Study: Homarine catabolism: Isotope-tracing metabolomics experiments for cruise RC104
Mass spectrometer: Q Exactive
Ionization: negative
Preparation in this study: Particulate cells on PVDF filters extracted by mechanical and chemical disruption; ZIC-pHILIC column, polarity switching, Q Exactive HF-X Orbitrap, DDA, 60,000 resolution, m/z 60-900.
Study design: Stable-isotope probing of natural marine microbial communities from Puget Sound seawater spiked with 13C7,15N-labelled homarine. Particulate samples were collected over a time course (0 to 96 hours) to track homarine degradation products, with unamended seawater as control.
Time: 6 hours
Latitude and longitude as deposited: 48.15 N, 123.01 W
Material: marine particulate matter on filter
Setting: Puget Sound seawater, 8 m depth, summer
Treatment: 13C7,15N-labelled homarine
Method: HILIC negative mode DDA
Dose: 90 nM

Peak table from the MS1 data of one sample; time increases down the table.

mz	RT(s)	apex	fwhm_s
146.071	1147	3.8e4	35
61.036	1147	3.1e4	39
135.030	1147	2.8e4	18
205.072	1147	2.1e4	26
72.008	1147	1.3e4	21
212.110	1147	1.2e4	10
97.039	1149	8.2e4	35
114.018	1149	3.6e4	37
61.002	1149	2.0e4	47
92.966	1149	1.8e4	48
184.006	1149	1.8e4	37
125.071	1149	1.7e4	106
199.937	1149	1.5e4	12
162.030	1149	1.4e4	34
271.900	1149	1.3e4	18
172.976	1150	1.1e5	442
212.131	1150	4.0e4	61
149.035	1150	1.7e4	26
187.062	1151	5.0e4	29
94.963	1151	4.5e4	403
193.072	1151	3.2e4	14
138.030	1151	3.1e4	35
135.019	1151	2.0e4	37
203.057	1151	2.0e4	26
122.071	1151	1.9e4	20
147.030	1151	1.9e4	43
185.082	1151	1.8e4	37
211.066	1151	1.4e4	43
168.040	1151	1.3e4	39
118.941	1151	1.3e4	13
152.045	1152	3.4e4	28
236.914	1152	1.6e4	9
107.024	1154	1.1e5	28
108.019	1154	1.1e5	27
125.034	1154	8.0e4	31
162.066	1154	6.9e4	47
90.008	1154	6.8e4	30
186.078	1154	5.7e4	28
94.028	1154	4.6e4	20
173.082	1154	4.1e4	21
69.008	1154	4.0e4	18
76.987	1154	3.8e4	21
110.043	1154	3.5e4	35
190.073	1154	3.2e4	22
120.019	1154	3.0e4	43
151.050	1154	2.9e4	35
201.077	1154	2.8e4	38
176.046	1154	2.3e4	27
203.093	1154	2.2e4	52
115.014	1154	2.2e4	17
188.057	1154	2.0e4	44
169.051	1154	2.0e4	21
149.054	1154	1.9e4	24
141.029	1154	1.7e4	32
109.003	1154	1.5e4	12
217.072	1154	1.5e4	22
79.029	1154	1.4e4	24
244.903	1154	1.2e4	10
93.027	1154	1.2e4	6
150.958	1155	3.9e4	70
61.026	1155	2.3e4	16
246.929	1155	2.1e4	91
84.027	1155	1.9e4	19
176.057	1155	1.8e4	35
157.011	1155	1.7e4	9
212.026	1155	1.5e4	21
117.091	1155	1.3e4	30
107.043	1157	9.4e4	35
137.046	1157	3.1e4	18
261.913	1157	1.8e4	10
174.078	1157	1.7e4	32
158.071	1157	1.6e4	23
200.953	1157	1.3e4	16
133.051	1158	1.1e5	35
118.040	1158	1.0e5	41
171.067	1158	7.3e4	28
147.066	1158	7.1e4	20
161.046	1158	4.8e4	36
146.035	1158	4.0e4	30
164.045	1158	3.7e4	46
241.923	1158	2.4e4	38
200.093	1158	2.3e4	29
228.088	1158	2.2e4	27
156.056	1158	2.1e4	31
191.093	1158	2.1e4	29
257.947	1158	2.0e4	62
132.019	1158	1.8e4	40
225.089	1158	1.8e4	43
93.044	1158	1.7e4	8
153.029	1158	1.4e4	17
116.019	1158	1.3e4	26
158.007	1159	8.1e4	70
149.046	1159	6.0e4	28
61.017	1159	4.8e4	10
256.946	1159	4.5e4	234
119.024	1159	4.4e4	31
173.046	1159	3.9e4	25
206.162	1159	2.1e4	34
118.003	1159	1.6e4	34
141.066	1159	1.6e4	53
126.018	1159	1.3e4	12
61.020	1159	1.3e4	30
119.035	1159	1.3e4	15
200.057	1160	1.6e4	34
155.999	1160	1.6e4	27
275.907	1160	1.5e4	9
188.953	1162	7.1e4	151
134.960	1162	2.7e4	16
88.003	1162	1.3e4	49
157.051	1163	9.0e4	28
198.078	1163	3.7e4	37
135.055	1163	3.3e4	37
178.061	1163	3.2e4	27
174.066	1163	2.5e4	33
115.029	1163	2.1e4	18
183.067	1163	2.1e4	30
204.088	1163	1.9e4	42
96.044	1163	1.8e4	23
166.956	1163	1.7e4	29
143.035	1163	1.5e4	22
168.077	1163	1.3e4	21
61.020	1163	1.3e4	7
210.078	1163	1.2e4	43
118.008	1164	5.4e4	148
149.962	1164	4.7e4	239
248.965	1164	1.3e4	7
263.912	1164	1.3e4	20
262.413	1164	1.2e4	13
121.028	1166	2.7e4	17
262.901	1166	2.6e4	37
125.899	1166	1.4e4	25
176.932	1166	1.3e4	9
152.916	1166	1.2e4	12
211.279	1167	4.4e4	14
288.958	1167	1.2e4	8
93.008	1169	6.6e4	30
135.030	1169	2.8e4	21
198.955	1170	4.1e4	112
157.010	1170	1.7e4	12
239.949	1170	1.3e4	23
61.001	1171	1.0e5	5
61.017	1171	4.1e4	6
212.017	1171	3.8e4	21
173.103	1171	2.4e4	38
211.787	1171	1.2e4	22
282.898	1172	1.3e4	39
284.267	1172	1.2e4	25
254.912	1173	1.7e4	28
246.414	1174	1.5e4	17
187.930	1176	1.4e4	12
199.956	1176	1.3e4	49
237.124	1176	1.2e4	20
94.040	1177	1.9e4	4
194.930	1177	1.3e4	32
273.925	1179	1.9e4	14
241.895	1180	1.8e4	27
193.972	1180	1.5e4	79
61.115	1181	8.0e4	7
211.279	1181	4.0e4	10
76.003	1181	1.6e4	6
157.010	1181	1.3e4	19
293.176	1182	1.4e4	16
122.071	1182	1.3e4	11
61.001	1183	1.1e5	6
205.073	1183	2.0e4	26
204.088	1183	2.0e4	40
217.072	1183	1.5e4	8
159.030	1183	1.4e4	19
207.088	1183	1.3e4	9
112.050	1183	1.3e4	35
233.906	1183	1.3e4	12
222.929	1185	4.9e4	245
61.017	1185	4.2e4	11
117.091	1185	1.6e4	16
266.920	1185	1.3e4	17
210.974	1185	1.3e4	13
152.916	1185	1.2e4	12
61.036	1186	3.4e4	8
61.115	1186	2.7e4	28
261.913	1186	1.6e4	23
256.911	1186	1.6e4	25
79.029	1187	2.1e4	27
214.933	1189	3.8e4	71
121.028	1189	3.2e4	9
61.020	1190	1.3e4	20
211.062	1191	1.3e4	31
288.958	1191	1.3e4	31
166.956	1193	1.6e4	11
254.913	1193	1.5e4	9
135.038	1193	1.4e4	18
219.088	1194	1.5e4	11
61.006	1194	1.2e4	30
214.080	1195	1.1e5	9
158.071	1195	1.9e4	32
183.067	1195	1.5e4	29
123.030	1195	1.4e4	40
190.061	1195	1.4e4	6
199.956	1195	1.3e4	15
286.888	1195	1.2e4	17
121.039	1196	9.0e4	32
212.026	1196	1.7e4	45
154.959	1196	1.7e4	88
153.029	1196	1.6e4	43
236.914	1196	1.5e4	43
225.089	1196	1.3e4	9
72.008	1196	1.2e4	46
116.034	1197	2.1e4	28
92.974	1197	1.4e4	49
110.071	1197	1.3e4	13
133.984	1199	7.9e4	21
94.003	1200	3.8e4	13
117.019	1200	3.3e4	18
176.082	1200	2.0e4	37
203.057	1200	1.8e4	13
72.992	1200	1.5e4	40
162.030	1200	1.4e4	38
66.008	1202	6.5e4	17
162.959	1203	1.6e4	31
157.011	1204	1.6e4	24
214.933	1206	3.5e4	13
61.014	1206	2.2e4	36
230.104	1206	1.5e4	11
96.044	1206	1.5e4	38
167.056	1206	1.4e4	13
283.880	1206	1.3e4	16
164.057	1206	1.3e4	9
61.016	1207	2.7e4	20
129.091	1207	2.4e4	18
121.028	1208	3.2e4	26
212.132	1208	3.1e4	17
106.048	1208	1.9e4	8
264.943	1208	1.4e4	36
185.046	1208	1.3e4	13
225.089	1208	1.2e4	17
61.115	1211	6.7e4	10
253.902	1211	3.1e4	20
210.078	1211	2.2e4	16
200.953	1211	1.6e4	26
168.077	1211	1.6e4	20
207.088	1212	1.6e4	12
61.016	1213	3.5e4	16
61.003	1213	1.9e4	75
177.041	1215	1.8e4	25
246.414	1215	1.5e4	10
241.923	1216	2.0e4	39
101.034	1217	4.9e4	67
235.121	1217	1.3e4	13
61.115	1220	8.7e4	7
212.094	1220	8.4e4	13
212.874	1220	4.6e4	14
199.170	1220	2.1e4	15
88.003	1220	1.3e4	21
284.267	1220	1.3e4	13
211.279	1221	4.6e4	9
200.057	1221	1.9e4	27
267.902	1221	1.5e4	9
189.954	1221	1.4e4	14
160.953	1221	1.4e4	82
172.051	1221	1.3e4	34
107.043	1223	1.0e5	51
89.013	1223	3.9e4	8
158.035	1223	2.4e4	22
203.093	1223	2.0e4	12
232.083	1223	1.5e4	11
219.088	1223	1.3e4	13
61.036	1224	4.0e4	27
283.880	1224	2.4e4	16
155.999	1224	1.9e4	35
212.055	1225	9.8e4	28
245.913	1225	2.9e4	7
61.992	1225	1.3e4	16
298.903	1226	1.6e4	93
61.115	1228	9.8e4	12
150.958	1228	3.0e4	8
157.011	1228	1.9e4	16
149.035	1228	1.8e4	26
143.035	1228	1.2e4	30
108.044	1229	1.3e4	16
214.933	1230	3.9e4	31
61.017	1230	3.4e4	16
322.918	1230	1.9e4	59
295.887	1230	1.7e4	16
225.089	1230	1.6e4	45
315.883	1230	1.6e4	12
167.056	1230	1.3e4	49
192.975	1230	1.3e4	34
131.035	1232	1.1e5	21
132.019	1232	2.3e4	22
211.911	1232	1.4e4	13
94.028	1233	4.8e4	19
142.962	1233	3.0e4	34
161.082	1233	2.7e4	40
61.036	1233	2.3e4	46
174.077	1233	2.2e4	38
256.911	1233	1.7e4	21
160.953	1233	1.4e4	32
239.949	1233	1.3e4	15
288.958	1233	1.2e4	16
121.028	1234	3.2e4	11
240.946	1234	1.5e4	34
116.019	1234	1.3e4	24
150.958	1236	4.4e4	31
338.896	1236	2.2e4	57
101.023	1237	2.9e4	50
157.010	1237	1.3e4	9
200.953	1237	1.2e4	16
61.998	1240	2.9e4	52
246.929	1240	1.9e4	46
98.948	1240	1.5e4	17
261.913	1240	1.4e4	11
159.067	1241	9.3e4	12
187.062	1241	4.9e4	29
120.019	1241	3.8e4	43
220.916	1241	2.2e4	34
204.088	1241	2.0e4	46
200.057	1241	1.7e4	59
93.044	1241	1.6e4	26
162.959	1241	1.4e4	24
185.046	1241	1.4e4	17
164.065	1241	1.3e4	63
137.071	1241	1.3e4	31
61.115	1242	9.1e4	6
61.017	1242	4.5e4	9
212.874	1242	4.3e4	6
212.018	1242	3.7e4	77
274.909	1242	2.7e4	13
199.062	1242	1.9e4	51
137.054	1242	1.7e4	41
148.062	1242	1.6e4	37
112.003	1242	1.6e4	24
256.236	1242	1.6e4	16
217.072	1242	1.6e4	45
121.059	1242	1.4e4	16
293.176	1242	1.3e4	13
124.014	1242	1.3e4	13
134.984	1242	1.3e4	34
214.933	1243	3.8e4	5
117.091	1243	1.6e4	16
147.019	1243	1.4e4	13
116.024	1245	6.6e4	23
165.077	1245	3.2e4	13
158.046	1245	3.1e4	11
177.041	1245	2.1e4	38
122.023	1245	2.1e4	19
162.030	1245	2.1e4	20
155.045	1245	2.1e4	36
79.029	1245	2.0e4	13
159.030	1245	1.8e4	44
99.055	1245	1.8e4	32
218.068	1245	1.8e4	26
207.088	1245	1.7e4	25
165.041	1245	1.6e4	16
153.029	1245	1.5e4	43
123.030	1245	1.4e4	37
263.912	1245	1.4e4	11
119.035	1245	1.4e4	38
314.881	1246	2.2e4	46
254.912	1246	1.4e4	11
273.925	1246	1.3e4	15
198.078	1248	3.4e4	44
222.914	1248	3.0e4	88
155.999	1248	2.3e4	15
115.029	1248	1.8e4	34
215.082	1248	1.7e4	19
275.908	1248	1.5e4	14
61.003	1248	1.4e4	38
212.122	1249	1.9e4	41
108.044	1249	1.8e4	25
106.047	1250	1.3e4	36
95.060	1252	2.1e4	18
241.923	1252	1.8e4	18
181.958	1252	1.2e4	7
282.897	1252	1.2e4	12
159.067	1253	7.6e4	9
107.037	1253	2.7e4	41
233.906	1253	1.9e4	11
183.067	1253	1.8e4	43
203.093	1253	1.8e4	32
93.027	1253	1.7e4	19
139.061	1253	1.7e4	26
164.065	1253	1.7e4	11
232.083	1253	1.4e4	19
118.003	1253	1.4e4	80
65.997	1254	8.6e4	13
94.003	1254	6.5e4	8
69.008	1254	5.3e4	11
137.046	1254	3.4e4	32
117.019	1254	3.0e4	38
115.014	1254	2.8e4	12
256.890	1254	2.7e4	53
72.992	1254	2.3e4	11
147.030	1254	2.2e4	34
85.003	1254	2.1e4	17
109.003	1254	2.0e4	24
168.040	1254	1.8e4	37
102.018	1254	1.7e4	17
226.073	1254	1.5e4	15
84.044	1254	1.5e4	37
194.056	1254	1.4e4	12
123.038	1254	1.4e4	12
